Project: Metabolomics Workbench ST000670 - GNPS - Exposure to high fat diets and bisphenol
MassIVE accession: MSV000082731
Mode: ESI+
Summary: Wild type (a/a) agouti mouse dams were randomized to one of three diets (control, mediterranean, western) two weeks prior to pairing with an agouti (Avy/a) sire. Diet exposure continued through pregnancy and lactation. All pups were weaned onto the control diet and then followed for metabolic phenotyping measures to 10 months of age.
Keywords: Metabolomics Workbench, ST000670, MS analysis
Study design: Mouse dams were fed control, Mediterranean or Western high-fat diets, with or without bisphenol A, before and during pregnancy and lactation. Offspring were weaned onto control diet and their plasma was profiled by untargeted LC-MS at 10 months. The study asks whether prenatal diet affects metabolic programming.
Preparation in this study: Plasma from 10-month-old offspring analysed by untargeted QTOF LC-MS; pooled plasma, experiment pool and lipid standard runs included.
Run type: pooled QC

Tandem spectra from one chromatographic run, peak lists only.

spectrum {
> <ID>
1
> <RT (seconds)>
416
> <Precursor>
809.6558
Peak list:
184.073 100%
626.519 5%
750.513 6%
786.598 15%
787.604 9%
788.608 4%
809.648 51%
}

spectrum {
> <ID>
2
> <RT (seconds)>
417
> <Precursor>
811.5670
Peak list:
125.000 7%
184.073 100%
184.960 6%
185.075 29%
809.004 19%
}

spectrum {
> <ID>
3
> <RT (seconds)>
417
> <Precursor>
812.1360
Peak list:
184.073 100%
185.076 24%
186.077 5%
}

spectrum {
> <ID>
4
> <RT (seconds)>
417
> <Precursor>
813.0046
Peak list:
184.073 100%
185.076 23%
186.077 8%
}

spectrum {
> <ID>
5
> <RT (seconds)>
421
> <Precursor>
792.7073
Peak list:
184.072 21%
651.533 17%
782.568 100%
}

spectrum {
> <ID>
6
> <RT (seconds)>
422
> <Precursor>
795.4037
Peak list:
184.073 31%
651.534 4%
654.553 8%
782.570 8%
786.600 100%
787.605 34%
792.599 8%
}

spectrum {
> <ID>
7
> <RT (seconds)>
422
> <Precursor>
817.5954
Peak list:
184.073 22%
506.362 5%
654.553 12%
786.596 100%
787.602 37%
795.607 64%
}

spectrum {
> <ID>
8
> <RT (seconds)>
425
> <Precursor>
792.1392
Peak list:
184.073 25%
651.536 8%
774.601 100%
}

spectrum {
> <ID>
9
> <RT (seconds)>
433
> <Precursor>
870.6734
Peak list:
184.073 47%
185.077 6%
812.617 100%
813.619 80%
870.670 21%
}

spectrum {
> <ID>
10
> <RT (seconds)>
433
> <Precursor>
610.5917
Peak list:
59.062 60%
175.146 3%
263.237 8%
337.282 7%
369.352 46%
503.504 3%
534.509 18%
575.504 9%
610.593 100%
}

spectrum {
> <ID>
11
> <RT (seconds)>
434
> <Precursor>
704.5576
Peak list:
184.071 5%
185.077 5%
305.287 4%
311.262 5%
313.271 20%
339.291 50%
364.261 15%
369.355 4%
390.276 6%
561.524 18%
563.540 51%
610.586 9%
686.552 5%
702.543 100%
704.557 49%
}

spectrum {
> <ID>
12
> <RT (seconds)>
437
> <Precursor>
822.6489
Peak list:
184.073 100%
639.533 5%
653.549 41%
763.527 7%
764.607 16%
794.604 88%
}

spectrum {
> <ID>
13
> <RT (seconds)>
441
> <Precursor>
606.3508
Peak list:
159.081 6%
213.165 5%
214.167 5%
215.144 14%
216.147 11%
223.052 36%
224.056 18%
241.063 9%
243.175 5%
244.178 6%
271.207 28%
272.210 36%
279.116 100%
280.120 82%
297.126 14%
298.129 12%
335.179 57%
336.182 76%
343.087 9%
344.090 10%
361.097 6%
362.101 5%
438.134 6%
493.193 5%
494.197 17%
515.411 8%
550.258 29%
604.381 9%
}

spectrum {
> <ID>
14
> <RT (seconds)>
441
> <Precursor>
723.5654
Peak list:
337.275 50%
580.541 18%
581.540 18%
582.546 100%
599.508 32%
606.322 16%
617.514 30%
634.541 29%
723.565 67%
}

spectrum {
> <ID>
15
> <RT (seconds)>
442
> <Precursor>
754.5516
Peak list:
361.274 14%
392.292 9%
611.541 5%
613.556 100%
752.560 33%
}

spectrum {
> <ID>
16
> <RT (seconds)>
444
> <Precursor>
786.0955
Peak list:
184.073 100%
}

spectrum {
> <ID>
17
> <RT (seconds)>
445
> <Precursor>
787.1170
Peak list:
184.074 100%
185.076 10%
}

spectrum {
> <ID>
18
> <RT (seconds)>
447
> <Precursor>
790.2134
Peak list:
184.073 100%
185.076 23%
186.077 6%
772.621 8%
}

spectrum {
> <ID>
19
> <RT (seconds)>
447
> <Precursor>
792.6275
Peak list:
184.073 35%
185.076 10%
186.077 6%
789.619 11%
790.624 52%
792.629 100%
}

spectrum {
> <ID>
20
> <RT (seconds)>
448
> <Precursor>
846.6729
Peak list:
184.073 17%
788.617 100%
810.600 25%
846.666 22%
}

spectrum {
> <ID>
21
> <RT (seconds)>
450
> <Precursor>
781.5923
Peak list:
184.073 9%
589.555 6%
605.550 67%
639.571 5%
640.574 60%
722.482 3%
730.580 6%
746.587 63%
781.592 100%
}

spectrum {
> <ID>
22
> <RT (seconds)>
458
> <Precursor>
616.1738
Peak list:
239.094 8%
285.009 11%
299.061 8%
311.257 4%
313.273 17%
337.274 17%
339.287 6%
355.070 37%
373.083 5%
415.042 5%
418.995 10%
557.166 10%
575.504 38%
610.184 83%
610.543 15%
616.177 100%
}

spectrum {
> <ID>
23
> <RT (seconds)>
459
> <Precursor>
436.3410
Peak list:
149.025 100%
167.034 22%
279.157 13%
391.285 54%
436.340 55%
}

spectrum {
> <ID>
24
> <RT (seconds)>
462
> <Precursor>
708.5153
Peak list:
339.288 4%
439.202 3%
495.264 15%
551.330 20%
601.516 4%
607.392 30%
660.555 4%
663.454 66%
685.436 54%
708.513 100%
}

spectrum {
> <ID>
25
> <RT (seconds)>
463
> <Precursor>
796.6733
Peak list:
184.072 28%
616.602 6%
750.557 14%
762.600 100%
778.657 11%
}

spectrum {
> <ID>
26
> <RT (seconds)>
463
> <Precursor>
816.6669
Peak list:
184.073 45%
185.076 4%
814.631 100%
}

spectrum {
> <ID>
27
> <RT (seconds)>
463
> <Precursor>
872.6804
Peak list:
184.072 33%
648.629 21%
666.639 22%
785.548 14%
786.603 33%
814.629 100%
816.638 40%
816.687 5%
828.551 11%
828.621 6%
828.654 6%
828.691 18%
844.621 34%
844.661 15%
}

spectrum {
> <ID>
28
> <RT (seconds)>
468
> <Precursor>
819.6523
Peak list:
184.074 74%
760.615 5%
813.687 100%
}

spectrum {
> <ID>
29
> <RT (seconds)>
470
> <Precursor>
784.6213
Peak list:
184.073 45%
643.593 12%
748.624 12%
774.636 100%
}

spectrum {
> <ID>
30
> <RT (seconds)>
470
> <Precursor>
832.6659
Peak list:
184.072 5%
626.586 16%
649.516 6%
652.621 4%
670.638 7%
691.604 11%
750.576 28%
773.513 7%
774.637 8%
787.670 22%
809.650 100%
}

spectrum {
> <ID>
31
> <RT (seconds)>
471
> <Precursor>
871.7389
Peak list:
184.073 31%
813.686 100%
864.648 83%
871.735 11%
}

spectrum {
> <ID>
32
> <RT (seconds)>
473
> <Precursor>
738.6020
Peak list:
147.118 4%
317.213 10%
335.223 10%
369.352 100%
591.571 86%
703.569 9%
732.591 72%
738.606 65%
}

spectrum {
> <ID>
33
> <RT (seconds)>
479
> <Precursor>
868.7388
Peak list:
184.073 15%
264.268 12%
612.610 6%
630.619 20%
792.672 38%
810.600 100%
868.733 47%
}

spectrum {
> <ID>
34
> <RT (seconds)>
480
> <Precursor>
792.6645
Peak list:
184.073 28%
790.631 100%
}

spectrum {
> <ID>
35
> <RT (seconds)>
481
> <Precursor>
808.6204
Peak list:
184.073 30%
625.519 7%
667.602 53%
749.514 11%
790.633 89%
792.640 100%
}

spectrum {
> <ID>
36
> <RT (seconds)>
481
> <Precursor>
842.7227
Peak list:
184.073 23%
649.513 5%
773.511 6%
832.586 31%
832.666 100%
}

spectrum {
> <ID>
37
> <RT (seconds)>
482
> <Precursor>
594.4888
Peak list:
149.023 8%
264.270 16%
369.352 100%
391.282 7%
429.373 6%
436.343 9%
576.572 34%
577.461 9%
594.494 7%
}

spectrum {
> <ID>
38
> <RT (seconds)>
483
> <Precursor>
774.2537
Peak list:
184.073 28%
617.587 14%
619.592 8%
758.569 27%
760.586 100%
}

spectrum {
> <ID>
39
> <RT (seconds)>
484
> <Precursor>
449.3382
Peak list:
59.062 100%
149.022 11%
449.335 9%
}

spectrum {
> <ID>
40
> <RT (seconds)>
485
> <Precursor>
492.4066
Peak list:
102.128 100%
363.170 29%
419.229 9%
449.342 52%
475.294 83%
478.387 64%
478.400 27%
492.400 36%
}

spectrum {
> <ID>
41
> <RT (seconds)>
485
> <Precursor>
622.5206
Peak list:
236.237 6%
252.269 4%
262.253 6%
264.269 56%
282.280 11%
584.576 16%
602.451 8%
602.588 100%
604.591 15%
620.594 26%
622.516 14%
}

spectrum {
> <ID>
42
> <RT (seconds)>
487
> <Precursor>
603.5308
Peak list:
369.354 15%
413.263 9%
550.630 100%
591.515 4%
603.536 81%
}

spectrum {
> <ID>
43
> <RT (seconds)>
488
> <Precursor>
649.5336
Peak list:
59.062 12%
262.256 4%
265.253 4%
369.353 9%
550.630 46%
591.500 8%
603.536 100%
649.533 34%
}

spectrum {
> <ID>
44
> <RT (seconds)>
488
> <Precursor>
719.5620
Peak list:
361.027 12%
362.025 6%
363.029 8%
369.352 9%
431.089 13%
432.087 6%
433.086 13%
550.627 4%
688.201 100%
688.535 6%
719.569 20%
}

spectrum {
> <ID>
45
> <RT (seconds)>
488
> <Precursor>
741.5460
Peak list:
161.129 1%
243.209 1%
245.123 1%
317.210 1%
353.226 2%
361.028 1%
362.017 1%
369.351 16%
370.357 2%
371.363 1%
373.198 8%
432.101 1%
465.339 1%
550.627 1%
577.512 1%
613.462 1%
659.490 1%
688.200 11%
688.536 1%
719.555 7%
719.601 1%
719.629 1%
721.575 2%
738.501 2%
738.603 11%
738.671 1%
739.162 1%
741.544 100%
}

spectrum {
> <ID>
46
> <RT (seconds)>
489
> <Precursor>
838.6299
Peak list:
184.073 4%
640.600 16%
743.565 4%
764.594 27%
806.568 8%
823.669 100%
838.632 53%
}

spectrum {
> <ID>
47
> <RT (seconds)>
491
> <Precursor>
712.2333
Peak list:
359.023 5%
361.024 6%
369.351 11%
431.082 5%
432.096 8%
434.091 4%
652.129 5%
668.596 100%
688.519 6%
689.164 53%
689.200 39%
689.542 22%
712.238 49%
}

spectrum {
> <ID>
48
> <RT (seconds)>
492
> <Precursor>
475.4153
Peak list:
107.049 43%
149.062 100%
163.112 8%
167.068 75%
419.349 69%
419.375 18%
475.421 58%
}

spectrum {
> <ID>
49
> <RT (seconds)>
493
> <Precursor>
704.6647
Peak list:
59.062 4%
262.253 33%
264.267 16%
318.212 7%
335.223 11%
336.223 7%
369.353 15%
370.354 31%
553.460 7%
576.533 15%
589.457 8%
589.528 14%
610.589 12%
610.614 5%
628.603 100%
646.403 5%
646.502 6%
646.541 16%
646.619 49%
704.662 23%
}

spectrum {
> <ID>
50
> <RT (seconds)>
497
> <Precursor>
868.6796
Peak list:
184.073 23%
761.583 9%
761.612 5%
810.600 8%
852.580 4%
852.684 65%
868.681 100%
}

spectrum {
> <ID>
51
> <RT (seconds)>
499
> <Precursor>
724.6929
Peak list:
648.634 7%
666.646 15%
688.536 12%
688.621 100%
724.694 12%
}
